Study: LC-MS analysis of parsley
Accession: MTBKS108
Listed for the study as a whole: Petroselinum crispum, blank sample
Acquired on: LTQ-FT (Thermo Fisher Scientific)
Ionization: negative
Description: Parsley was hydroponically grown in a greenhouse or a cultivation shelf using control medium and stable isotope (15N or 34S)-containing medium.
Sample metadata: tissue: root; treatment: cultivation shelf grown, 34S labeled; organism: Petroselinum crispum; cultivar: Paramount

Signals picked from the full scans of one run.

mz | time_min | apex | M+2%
748.650 | 48.09 | 6.9e4 | -
614.197 | 48.09 | 6.1e4 | -
673.227 | 48.09 | 5.1e4 | -
518.467 | 48.09 | 4.1e4 | -
966.131 | 48.09 | 3.9e4 | -
518.094 | 48.09 | 3.7e4 | -
1348.942 | 48.09 | 3.7e4 | -
751.777 | 48.09 | 3.6e4 | -
482.104 | 48.09 | 3.6e4 | -
560.763 | 48.09 | 3.3e4 | -
345.489 | 48.09 | 3.0e4 | -
561.638 | 48.09 | 2.9e4 | -
649.175 | 48.09 | 2.2e4 | -
1178.239 | 48.09 | 2.2e4 | -
451.071 | 48.09 | 2.1e4 | -
921.281 | 48.09 | 1.8e4 | -
537.579 | 48.09 | 1.8e4 | -
614.183 | 48.13 | 5.6e4 | -
483.724 | 48.13 | 4.1e4 | -
674.489 | 48.13 | 3.4e4 | -
368.514 | 48.13 | 3.4e4 | -
1036.221 | 48.13 | 3.4e4 | -
845.085 | 48.13 | 3.3e4 | -
840.154 | 48.13 | 2.9e4 | -
450.507 | 48.13 | 2.8e4 | -
960.972 | 48.13 | 2.7e4 | -
649.101 | 48.13 | 2.2e4 | -
480.816 | 48.13 | 2.0e4 | -
974.751 | 48.13 | 1.9e4 | -
290.932 | 48.13 | 1.6e4 | -
649.050 | 48.13 | 1.2e4 | -
129.831 | 48.16 | 3.8e4 | -
913.188 | 48.16 | 3.3e4 | -
552.742 | 48.16 | 3.3e4 | -
690.920 | 48.16 | 2.1e4 | -
325.150 | 48.16 | 2.0e4 | -
449.382 | 48.16 | 1.9e4 | -
646.031 | 48.16 | 1.3e4 | -
605.138 | 48.19 | 4.8e4 | -
783.163 | 48.19 | 3.5e4 | -
